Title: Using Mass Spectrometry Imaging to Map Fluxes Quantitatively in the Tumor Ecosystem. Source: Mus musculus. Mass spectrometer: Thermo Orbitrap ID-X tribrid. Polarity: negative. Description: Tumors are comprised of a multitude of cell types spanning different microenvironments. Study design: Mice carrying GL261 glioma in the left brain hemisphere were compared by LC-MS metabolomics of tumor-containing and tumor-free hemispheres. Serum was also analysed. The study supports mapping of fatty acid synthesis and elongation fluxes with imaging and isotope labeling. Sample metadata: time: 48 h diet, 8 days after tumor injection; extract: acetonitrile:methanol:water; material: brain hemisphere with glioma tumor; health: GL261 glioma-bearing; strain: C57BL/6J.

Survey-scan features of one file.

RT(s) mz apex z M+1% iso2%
412 96.977 1.1e4 - - -
412 253.050 7.4e3 - - -
412 307.115 4.5e3 - - -
412 488.100 4.1e3 1 35 -
412 121.041 3.5e3 - - -
412 235.046 2.4e3 - - -
412 227.201 2.3e3 - - -
412 97.041 1.8e3 - - -
412 133.020 1.7e3 - - -
412 109.041 1.5e3 - - -
412 125.035 1.5e3 - - -
412 198.954 1.5e3 - - -
414 75.009 2.5e4 - - -
414 131.082 1.5e4 - - -
414 168.990 1.3e4 - - -
414 428.027 7.5e3 - - -
414 258.038 4.8e3 - - -
414 121.029 3.1e3 - - -
414 247.081 1.9e3 - - -
416 278.529 7.9e3 2 19 -
416 429.059 4.1e3 - - -
416 133.024 3.0e3 - - -
416 225.095 3.0e3 - - -
416 133.003 2.8e3 - - -
416 303.012 2.4e3 - - -
416 171.041 1.9e3 - - -
416 133.021 1.9e3 - - -
416 196.070 1.9e3 - - -
416 133.007 1.8e3 - - -
416 133.022 1.6e3 - - -
416 110.025 1.6e3 - - -
416 281.051 1.5e3 - - -
416 133.006 1.5e3 - - -
416 498.045 1.4e3 - - -
418 559.064 2.5e4 1 20 3
418 76.969 1.3e4 - - -
418 124.007 7.3e3 - - -
418 154.996 5.7e3 - - -
418 580.048 5.6e3 - - -
418 558.042 3.2e3 - - -
418 91.040 2.3e3 - - -
418 306.979 2.1e3 - - -
420 267.036 2.2e4 1 8 -
420 628.058 9.5e3 - - -
420 232.939 6.0e3 - - -
420 239.034 4.8e3 - - -
420 67.342 4.7e3 - - -
420 143.915 1.5e3 - - -
422 93.001 2.3e4 - - -
422 67.342 2.1e4 - - -
422 112.051 2.0e4 - - -
422 101.024 2.0e4 - - -
422 174.956 1.5e4 - - -
422 99.926 1.2e4 - - -
422 126.905 1.1e4 - - -
422 193.035 1.0e4 - - -
422 606.046 6.0e3 - - -
422 92.022 5.9e3 - - -
422 293.176 5.8e3 1 24 -
422 100.986 4.7e3 - - -
422 67.343 4.2e3 - - -
422 93.019 4.2e3 - - -
422 174.947 3.8e3 - - -
422 273.038 3.8e3 - - -
422 105.936 3.2e3 - - -
422 144.975 3.2e3 - - -
422 259.023 3.2e3 - - -
422 117.929 2.9e3 - - -
422 426.287 2.9e3 - - -
422 257.114 2.5e3 - - -
422 161.009 2.1e3 - - -
422 272.883 1.6e3 - - -
422 102.020 1.4e3 - - -
422 114.934 1.4e3 - - -
423 283.264 9.3e3 - - -
423 303.035 6.4e3 - - -
423 230.991 5.9e3 - - -
423 274.872 4.2e3 - - -
423 118.918 4.2e3 - - -
423 334.126 3.3e3 - - -
423 195.906 3.0e3 - - -
423 67.454 2.5e3 - - -
423 233.078 1.9e3 - - -
423 223.046 1.9e3 - - -
423 67.453 1.8e3 - - -
423 348.035 1.4e3 - - -
423 170.997 1.4e3 - - -
425 254.913 2.3e4 - - -
425 239.115 2.1e4 1 9 -
425 445.017 1.7e4 1 10 -
425 156.946 1.1e4 - - -
425 613.140 9.8e3 1 26 -
425 158.925 7.8e3 - - -
425 173.016 6.6e3 - - -
425 243.028 6.0e3 - - -
425 328.937 2.5e3 - - -
425 267.073 2.2e3 - - -
425 280.036 1.5e3 - - -
427 512.821 1.1e4 - - -
427 98.974 1.1e4 - - -
427 326.989 8.9e3 - - -
427 197.895 7.0e3 - - -
427 122.907 6.8e3 - - -
427 140.917 4.2e3 - - -
427 194.900 3.7e3 - - -
427 412.882 3.3e3 - - -
427 194.938 1.5e3 - - -
429 390.900 1.7e4 - - -
429 531.922 8.2e3 - - -
429 219.978 5.7e3 - - -
429 488.879 4.2e3 - - -
429 294.928 3.4e3 - - -
429 672.942 2.8e3 - - -
429 629.891 2.6e3 - - -
429 96.966 2.4e3 - - -
429 281.030 2.3e3 - - -
429 653.839 2.2e3 - - -
429 220.884 1.9e3 - - -
431 610.802 1.0e4 - - -
431 427.024 6.9e3 1 39 -
431 629.899 5.1e3 - - -
431 433.941 4.6e3 - - -
431 574.964 2.7e3 - - -
431 78.955 2.0e3 - - -
431 78.941 1.5e3 - - -
431 78.976 1.4e3 - - -
431 96.964 1.4e3 - - -
431 159.965 1.3e3 - - -
433 524.002 1.4e4 - - -
433 346.057 7.3e3 - - -
433 118.951 4.2e3 - - -
433 621.979 4.2e3 - - -
433 130.998 2.9e3 - - -
433 182.997 2.0e3 - - -
433 665.022 2.0e3 - - -
433 727.877 1.9e3 - - -
433 510.861 1.7e3 - - -
433 770.920 1.7e3 - - -
433 178.940 1.4e3 - - -
435 115.003 1.7e4 - - -
435 414.848 5.8e3 - - -
435 523.995 5.8e3 - - -
435 96.961 3.8e3 - - -
435 555.867 3.1e3 - - -
435 290.967 1.6e3 - - -
437 322.045 2.5e4 - - -
437 326.989 1.1e4 - - -
437 420.022 5.7e3 - - -
437 163.025 5.7e3 1 19 -
437 161.045 5.2e3 - - -
437 412.884 3.3e3 - - -
437 71.014 3.2e3 - - -
437 176.931 2.4e3 - - -
439 229.012 3.0e4 - - -
439 333.059 2.5e4 1 6 -
439 91.021 1.9e4 - - -
439 334.880 1.5e4 - - -
439 230.991 8.9e3 - - -
439 238.977 3.9e3 - - -
439 92.022 3.4e3 - - -
439 394.847 2.7e3 - - -
439 272.934 2.5e3 - - -
439 356.861 2.4e3 - - -
439 377.922 1.5e3 - - -
440 236.903 3.1e4 - - -
440 275.022 2.7e4 - - -
440 314.880 6.8e3 - - -
440 133.020 6.6e3 - - -
440 96.960 6.5e3 - - -
440 75.009 6.3e3 - - -
440 274.026 4.8e3 - - -
440 314.906 4.6e3 - - -
440 83.025 4.6e3 - - -
440 198.918 4.1e3 - - -
440 72.993 3.3e3 - - -
440 133.023 3.2e3 - - -
440 93.019 3.2e3 - - -
440 133.025 2.8e3 - - -
440 308.991 2.7e3 - - -
440 259.971 2.6e3 - - -
440 398.956 2.4e3 - - -
440 129.019 2.4e3 - - -
440 178.884 2.3e3 - - -
440 133.006 2.2e3 - - -
440 272.933 2.2e3 - - -
440 296.870 2.0e3 - - -
440 133.022 1.7e3 - - -
442 161.045 2.7e4 1 4 -
442 163.025 2.1e4 1 5 -
442 156.946 2.1e4 - - -
442 135.029 1.5e4 - - -
442 320.068 1.4e4 - - -
442 87.009 1.1e4 - - -
442 225.062 9.1e3 - - -
442 116.007 7.1e3 - - -
442 125.024 6.0e3 - - -
442 359.119 5.7e3 - - -
442 239.077 5.6e3 - - -
442 300.979 5.2e3 - - -
442 316.955 5.0e3 - - -
442 156.936 3.8e3 - - -
442 203.067 3.3e3 - - -
442 274.872 3.1e3 - - -
442 194.900 3.1e3 - - -
442 141.019 3.0e3 - - -
442 435.118 3.0e3 - - -
442 74.991 2.9e3 - - -
442 133.051 2.7e3 - - -
442 217.989 2.5e3 - - -
442 223.046 2.4e3 - - -
442 357.948 2.4e3 - - -
442 99.009 2.2e3 - - -
442 297.956 2.2e3 - - -
442 132.976 2.0e3 - - -
442 454.838 1.8e3 - - -
442 133.002 1.7e3 - - -
442 132.556 1.6e3 - - -
442 133.026 1.5e3 - - -
442 374.847 1.5e3 - - -
442 97.029 1.5e3 - - -
442 117.008 1.4e3 - - -
442 91.030 1.4e3 - - -
442 113.024 1.4e3 - - -
444 194.906 1.8e4 - - -
444 278.981 1.0e4 - - -
444 357.000 8.8e3 - - -
444 173.495 8.3e3 - - -
444 367.106 7.3e3 - - -
444 216.928 6.7e3 - - -
444 560.142 6.5e3 - - -
444 75.962 4.8e3 - - -
444 99.926 4.0e3 - - -
444 285.019 3.5e3 - - -
444 154.947 3.0e3 - - -
444 80.975 2.9e3 - - -
444 320.075 2.6e3 - - -
444 80.965 2.2e3 - - -
444 133.004 2.2e3 - - -
444 366.109 2.0e3 - - -
444 143.035 1.8e3 - - -
446 234.914 1.6e4 - - -
446 299.015 1.0e4 - - -
446 146.046 7.0e3 - - -
446 193.035 5.5e3 - - -
446 132.030 5.3e3 - - -
446 201.038 5.1e3 - - -
446 261.038 4.6e3 - - -
446 92.022 4.6e3 - - -
446 277.027 4.2e3 - - -
446 157.123 3.8e3 - - -
446 283.030 3.3e3 - - -
446 117.928 3.0e3 - - -
446 355.010 2.9e3 - - -
446 124.007 2.8e3 - - -
446 361.008 2.7e3 - - -
446 74.025 2.7e3 - - -
446 175.946 2.5e3 - - -
446 336.999 2.2e3 - - -
446 132.977 2.1e3 - - -
446 133.050 2.0e3 - - -
446 235.913 2.0e3 - - -
446 396.990 1.9e3 - - -
446 144.975 1.6e3 - - -
446 232.940 1.5e3 - - -
448 205.035 1.0e4 - - -
448 149.009 1.0e4 - - -
448 236.988 6.6e3 - - -
448 191.020 4.5e3 - - -
448 276.895 4.4e3 - - -
448 102.056 4.1e3 - - -
448 314.965 4.1e3 - - -
448 121.041 3.7e3 - - -
448 98.025 3.6e3 - - -
448 145.062 3.0e3 - - -
448 152.986 2.6e3 - - -
448 221.012 2.4e3 - - -
448 336.887 1.7e3 - - -
448 241.031 1.6e3 - - -
448 279.566 1.6e3 - - -
448 235.992 1.6e3 - - -
448 245.028 1.3e3 - - -
450 189.052 2.8e4 1 4 -
450 174.957 2.8e4 - - -
450 207.015 2.5e4 1 6 -
450 253.057 1.0e4 - - -
450 172.957 7.3e3 - - -
450 96.977 7.2e3 - - -
450 312.891 5.7e3 1 19 38
450 168.990 5.3e3 - - -
450 356.862 3.1e3 - - -
450 96.009 1.8e3 - - -
450 263.039 1.8e3 - - -
450 387.118 1.6e3 - - -
450 113.036 1.4e3 - - -
451 252.924 1.3e4 - - -
451 629.135 9.9e3 1 21 -
451 242.052 8.6e3 - - -
451 306.077 8.1e3 1 17 -
451 117.929 4.3e3 - - -
451 123.902 3.6e3 - - -
451 148.040 3.2e3 - - -
451 503.162 2.4e3 - - -
451 387.010 2.3e3 - - -
451 119.035 2.0e3 - - -
451 467.035 1.9e3 - - -
451 166.957 1.8e3 - - -
453 134.047 1.9e4 1 4 -
453 168.991 1.3e4 - - -
453 75.962 7.4e3 - - -
453 535.038 7.0e3 - - -
453 146.046 6.0e3 - - -
453 105.936 4.6e3 - - -
453 74.025 4.3e3 - - -
453 330.901 3.8e3 - - -
453 118.951 3.6e3 - - -
453 179.019 3.5e3 - - -
453 147.030 3.3e3 - - -
453 246.968 2.9e3 - - -
453 367.010 2.7e3 - - -
453 196.938 2.4e3 - - -
453 140.917 2.1e3 - - -
453 294.916 2.0e3 - - -
453 238.910 1.7e3 - - -
453 260.125 1.6e3 - - -
453 408.992 1.5e3 - - -
455 95.980 1.5e4 - - -
455 166.054 1.3e4 - - -
455 231.135 1.1e4 - - -
455 241.012 1.0e4 - - -
455 99.926 7.6e3 - - -
455 83.025 6.9e3 - - -
455 102.056 5.4e3 - - -
455 157.123 4.9e3 - - -
455 118.918 4.6e3 - - -
455 85.029 4.5e3 - - -
455 99.020 3.8e3 - - -
455 196.929 3.6e3 - - -
455 180.952 3.3e3 - - -
455 243.042 3.3e3 - - -
455 78.967 3.0e3 - - -
455 136.962 2.7e3 - - -
455 73.029 1.4e3 - - -
457 174.041 2.4e4 1 8 -
457 319.043 1.4e4 - - -
457 193.035 1.3e4 - - -
457 587.031 1.1e4 1 21 -
457 266.088 5.0e3 - - -
457 123.902 5.0e3 - - -
457 276.980 4.5e3 - - -
457 319.037 3.9e3 - - -
457 77.970 3.6e3 - - -
457 87.003 3.1e3 - - -
457 93.009 2.5e3 - - -
457 96.985 2.5e3 - - -
457 274.141 2.1e3 - - -
457 175.025 2.1e3 - - -
457 663.026 2.0e3 - - -
457 180.520 2.0e3 - - -
457 122.967 2.0e3 - - -
457 84.009 1.9e3 - - -
457 130.051 1.8e3 - - -
457 706.991 1.6e3 - - -
457 278.975 1.6e3 - - -
457 232.990 1.6e3 - - -
457 214.969 1.4e3 - - -
459 93.001 2.9e4 - - -
459 221.030 1.4e4 - - -
459 179.020 1.2e4 - - -
459 88.040 1.2e4 - - -
459 282.020 1.1e4 2 19 -
459 191.020 7.6e3 - - -
459 154.062 5.8e3 - - -
459 149.045 3.9e3 - - -
459 129.019 3.3e3 - - -
459 685.008 3.0e3 - - -
459 170.997 2.4e3 - - -
459 80.975 2.0e3 - - -
459 267.072 1.6e3 - - -
459 199.170 1.6e3 - - -
459 251.041 1.5e3 - - -
459 481.051 1.3e3 - - -
461 174.957 2.7e4 - - -
461 112.052 2.2e4 - - -
461 587.029 6.4e3 1 35 -
461 96.960 5.8e3 - - -
461 289.116 4.9e3 - - -
461 519.994 2.8e3 - - -
461 159.965 2.4e3 - - -
461 111.020 2.1e3 - - -
461 503.992 2.0e3 - - -
461 154.965 1.9e3 - - -
461 131.035 1.7e3 - - -
461 348.912 1.5e3 - - -
463 180.522 2.1e4 - - -
463 460.028 1.6e4 - - -
463 725.106 1.6e4 - - -
463 440.029 1.0e4 1 14 -
463 482.010 6.4e3 - - -
463 747.093 6.0e3 - - -
463 98.025 5.4e3 - - -
